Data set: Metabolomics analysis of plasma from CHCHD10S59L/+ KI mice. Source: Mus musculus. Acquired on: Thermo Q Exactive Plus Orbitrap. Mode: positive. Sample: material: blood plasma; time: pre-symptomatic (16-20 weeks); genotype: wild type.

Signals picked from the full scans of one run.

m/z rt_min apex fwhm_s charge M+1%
175.119 13.58 1.4e6 6 1 6
114.092 13.58 4.9e5 5 - -
412.174 13.60 3.8e5 4 1 23
353.011 13.62 3.3e5 7 - -
288.156 13.62 1.3e6 4 1 12
158.154 13.65 4.2e5 463 - -
114.092 13.69 5.3e5 31 - -
61.041 13.72 5.5e5 39 - -
60.045 13.76 5.2e5 154 - -
112.076 13.77 5.4e5 18 - -
139.988 13.80 4.7e5 14 - -
169.978 13.80 3.2e5 422 - -
236.939 13.85 2.7e5 135 - -
356.148 13.89 1.5e6 7 - -
112.076 13.93 5.5e5 27 - -
303.885 13.94 3.5e5 10 - -
378.196 13.94 3.2e5 7 1 20
139.988 13.97 4.3e5 2 - -
120.102 14.02 3.3e5 45 - -
392.703 14.10 1.1e6 4 2 40
428.714 14.13 4.2e5 5 - -
147.113 14.15 6.0e5 18 - -
86.061 14.17 6.0e5 204 - -
185.056 14.20 7.5e5 5 - -
114.092 14.20 4.8e5 2 - -
448.730 14.21 2.8e5 4 2 46
420.716 14.21 1.7e6 7 2 50
332.040 14.25 5.4e5 6 - -
342.132 14.29 8.9e5 6 1 16
133.098 14.30 9.7e5 6 1 7
70.066 14.30 5.7e5 31 - -
115.087 14.31 3.2e5 7 - -
288.156 14.31 1.3e6 5 1 13
72.082 14.34 4.2e5 131 - -
112.076 14.34 5.0e5 3 - -
113.964 14.38 4.1e5 10 - -
139.988 14.41 4.5e5 38 - -
72.082 14.47 4.0e5 14 - -
240.100 14.53 3.2e5 4 - -
114.092 14.53 5.3e5 75 - -
413.709 14.54 3.7e5 8 - -
112.076 14.58 5.5e5 21 - -
74.061 14.61 5.9e5 207 - -
84.082 14.62 7.0e5 6 1 8
139.988 14.63 4.6e5 4 - -
72.082 14.64 3.5e5 3 - -
120.102 14.66 3.3e5 58 - -
139.988 14.70 4.1e5 2 - -
113.964 14.70 4.3e5 23 - -
61.041 14.71 5.4e5 130 - -
558.796 14.75 3.7e5 9 2 69
139.988 14.80 4.6e5 14 - -
112.076 14.80 5.4e5 26 - -
70.066 14.84 3.3e5 7 - -
113.964 14.84 4.6e5 15 - -
119.090 14.88 3.6e5 9 - -
146.981 14.98 4.3e5 118 1 7
203.151 15.02 4.3e5 6 - -
100.076 15.03 3.4e5 53 - -
72.082 15.06 5.8e5 20 - -
303.885 15.06 3.8e5 2 - -
70.066 15.10 3.4e5 15 - -
124.087 15.17 3.8e5 400 - -
170.093 15.18 6.2e5 21 1 10
184.170 15.18 3.1e5 6 - -
112.076 15.20 5.4e5 55 - -
139.988 15.27 4.5e5 39 - -
303.885 15.28 4.7e5 3 - -
186.957 15.29 3.4e5 10 - -
119.090 15.31 3.9e5 73 - -
70.066 15.32 3.3e5 78 - -
60.045 15.35 5.2e5 149 - -
113.964 15.36 4.4e5 60 - -
187.072 15.39 7.9e5 6 1 8
161.129 15.40 4.3e5 6 - -
120.102 15.45 3.2e5 11 - -
120.102 15.55 3.3e5 36 - -
396.264 15.69 3.1e5 4 2 42
114.092 15.72 4.9e5 17 - -
302.726 15.76 2.7e5 6 2 41
170.093 15.80 6.2e5 13 1 9
114.092 15.84 5.0e5 43 - -
147.113 15.93 1.5e6 17 1 8
139.988 16.00 4.2e5 34 - -
112.076 16.16 5.4e5 7 - -
139.988 16.23 4.5e5 4 - -
119.090 16.25 3.8e5 28 - -
139.988 16.25 4.0e5 1 - -
102.092 16.25 3.3e5 8 - -
139.988 16.28 4.2e5 2 - -
120.102 16.37 3.4e5 75 - -
139.988 16.38 4.8e5 6 - -
83.061 16.39 1.3e6 289 - -
104.108 16.42 8.7e5 6 1 5
112.076 16.45 5.4e5 29 - -
70.066 16.46 3.3e5 7 - -
154.134 16.47 3.2e5 5 - -
195.123 16.49 2.8e5 474 - -
198.124 16.49 7.3e5 5 1 12
61.041 16.54 4.8e5 7 - -
100.076 16.55 3.6e5 47 - -
139.988 16.56 5.3e5 10 - -
114.092 16.58 4.8e5 7 - -
72.082 16.59 3.2e5 21 - -
139.988 16.60 5.3e5 10 - -
114.092 16.63 4.8e5 5 - -
114.092 16.67 5.0e5 5 - -
102.092 16.70 3.8e5 62 - -
112.076 16.72 5.7e5 3 - -
146.981 16.74 4.2e5 11 - -
139.988 16.76 4.1e5 5 1 7
119.090 16.76 3.9e5 11 - -
486.824 16.77 3.8e5 340 - -
139.988 16.85 3.9e5 2 1 7
72.082 16.86 3.0e5 1 - -
72.082 16.88 2.7e5 3 - -
70.066 16.91 3.3e5 94 - -
114.092 16.97 4.8e5 14 - -
146.981 17.00 4.6e5 14 1 5
357.664 17.01 3.4e5 5 2 40
119.090 17.03 3.8e5 23 - -
61.041 17.10 5.5e5 69 - -
139.988 17.10 3.7e5 9 - -
146.981 17.12 5.0e5 10 1 6
336.658 17.18 6.4e5 7 2 41
184.074 17.19 6.0e5 14 1 7
139.988 17.25 4.4e5 7 - -
303.885 17.25 4.2e5 8 - -
146.981 17.30 4.7e5 6 - -
113.964 17.30 4.5e5 95 - -
375.240 17.31 2.8e5 5 1 12
114.092 17.31 5.1e5 29 - -
527.851 17.35 5.7e5 358 1 35
368.233 17.35 5.2e5 5 2 42
139.988 17.36 4.3e5 5 - -
120.102 17.45 3.3e5 5 - -
114.092 17.48 4.8e5 1 - -
100.076 17.49 3.6e5 74 - -
139.988 17.51 5.6e5 6 - -
114.092 17.51 4.9e5 2 - -
130.159 17.54 2.9e5 396 - -
144.983 17.54 1.2e6 163 1 7
329.651 17.54 3.0e5 4 - -
114.092 17.55 4.8e5 9 - -
361.225 17.56 7.4e5 3 2 46
670.439 17.56 5.0e5 14 - -
678.436 17.57 3.8e5 10 2 72
670.941 17.60 3.4e5 14 - -
669.431 17.63 3.0e5 7 - -
303.885 17.63 3.0e5 2 - -
83.061 17.70 4.4e5 7 - -
139.988 17.71 9.6e5 2 1 4
184.986 17.71 9.5e5 2 1 6
116.972 17.71 4.3e5 2 - -
140.996 17.71 3.5e5 2 - -
143.959 17.71 3.2e5 2 - -
343.648 17.72 5.1e5 5 2 36
72.082 17.74 3.8e5 99 - -
396.233 17.74 2.8e5 5 2 36
403.242 17.75 2.7e5 4 2 50
125.987 17.75 3.6e5 31 - -
620.395 17.75 2.8e5 4 2 69
114.092 17.76 4.4e5 11 - -
308.627 17.78 1.6e6 4 2 29
100.076 17.83 4.2e5 3 1 7
125.987 17.84 8.9e5 14 1 4
146.166 17.84 3.2e5 3 1 8
84.960 17.85 5.0e5 15 - -
167.013 17.85 9.5e5 12 - -
112.076 17.86 6.6e5 72 - -
114.092 17.87 5.1e5 3 - -
308.627 17.87 3.8e5 3 2 28
242.114 17.90 6.5e5 3 1 11
114.092 17.91 5.2e5 3 - -
61.041 17.94 6.0e5 13 - -
114.092 17.95 5.0e5 3 - -
74.061 17.96 4.5e5 30 - -
184.986 17.96 7.4e5 4 1 6
143.959 17.96 3.8e5 4 - -
116.972 17.96 3.3e5 4 - -
119.090 17.97 8.5e5 35 - -
551.323 18.01 3.8e5 5 2 55
60.082 18.03 4.1e5 1 - -
74.061 18.04 4.7e5 4 - -
88.040 18.05 3.5e5 15 - -
73.029 18.05 2.7e5 1 - -
114.092 18.08 6.9e5 7 - -
276.005 18.08 4.1e5 17 - -
83.061 18.09 4.5e5 24 - -
114.056 18.09 4.1e5 17 - -
169.978 18.09 2.7e5 18 - -
74.061 18.09 5.8e5 1 - -
154.991 18.09 3.6e5 38 - -
73.029 18.10 3.4e5 2 - -
74.061 18.11 5.8e5 1 - -
88.040 18.12 3.9e5 2 - -
132.066 18.12 4.9e5 18 - -
104.071 18.12 3.9e5 6 - -
178.123 18.12 3.0e5 62 - -
113.964 18.12 6.6e5 24 1 4
73.029 18.14 3.1e5 3 - -
102.056 18.14 8.8e5 24 - -
74.061 18.14 6.8e5 2 - -
132.066 18.14 5.7e5 7 - -
102.092 18.14 5.5e5 54 - -
88.040 18.14 4.7e5 4 - -
104.071 18.14 4.3e5 6 - -
84.045 18.14 4.0e5 15 - -
70.066 18.14 3.8e5 26 - -
72.045 18.14 3.5e5 15 - -
125.987 18.14 3.0e5 16 - -
74.061 18.16 5.3e5 2 - -
60.045 18.17 5.4e5 22 - -
114.055 18.17 4.5e5 11 - -
74.061 18.21 5.5e5 2 - -
73.029 18.21 3.0e5 2 - -
225.132 18.22 2.9e5 30 - -
84.045 18.24 3.6e5 5 - -
224.129 18.25 2.0e6 34 - -
73.029 18.27 3.0e5 3 - -
88.040 18.27 4.0e5 5 - -
74.061 18.29 5.5e5 1 - -
74.061 18.37 5.4e5 4 - -
122.061 18.37 3.2e5 25 - -
73.029 18.37 2.9e5 5 - -
73.029 18.39 2.9e5 2 - -
104.071 18.40 3.9e5 11 - -
74.061 18.40 5.4e5 3 - -
114.055 18.41 4.6e5 2 - -
88.040 18.41 4.0e5 12 - -
104.071 18.42 4.4e5 16 1 8
74.061 18.43 5.5e5 2 - -
114.055 18.45 5.1e5 3 - -
73.029 18.45 3.0e5 1 - -
73.029 18.50 3.0e5 2 - -
74.061 18.50 5.6e5 3 - -
60.045 18.50 5.1e5 3 - -
88.040 18.52 3.6e5 2 - -
74.061 18.52 5.7e5 1 - -
70.066 18.54 2.9e5 3 - -
73.029 18.55 2.9e5 2 - -
74.061 18.56 5.7e5 2 - -
113.964 18.56 5.5e5 19 - -
88.040 18.56 3.9e5 4 - -
73.029 18.59 3.0e5 2 - -
74.061 18.59 5.7e5 2 - -
102.056 18.61 4.3e5 4 - -
122.060 18.65 4.2e5 18 - -
60.045 18.65 6.0e5 8 - -
88.040 18.65 4.1e5 5 - -
73.029 18.65 3.0e5 4 - -
74.061 18.67 5.8e5 2 - -
73.029 18.68 3.3e5 2 - -
114.055 18.69 6.3e5 15 - -
88.040 18.69 3.7e5 4 - -
72.082 18.70 2.9e5 9 - -
74.061 18.70 5.8e5 2 - -
73.029 18.75 3.2e5 3 - -
74.061 18.76 6.5e5 4 - -
73.029 18.77 3.0e5 1 - -
114.055 18.77 6.0e5 3 - -
88.040 18.79 3.5e5 2 - -
74.061 18.80 5.9e5 2 - -
73.029 18.81 3.2e5 3 - -
72.082 18.84 3.2e5 10 - -
74.061 18.85 6.4e5 3 - -
74.061 18.88 5.8e5 2 - -
74.061 18.90 6.0e5 1 - -
74.061 18.93 6.0e5 2 - -
73.029 18.94 3.4e5 9 - -
74.061 18.96 6.1e5 3 - -
73.029 18.99 3.2e5 1 - -
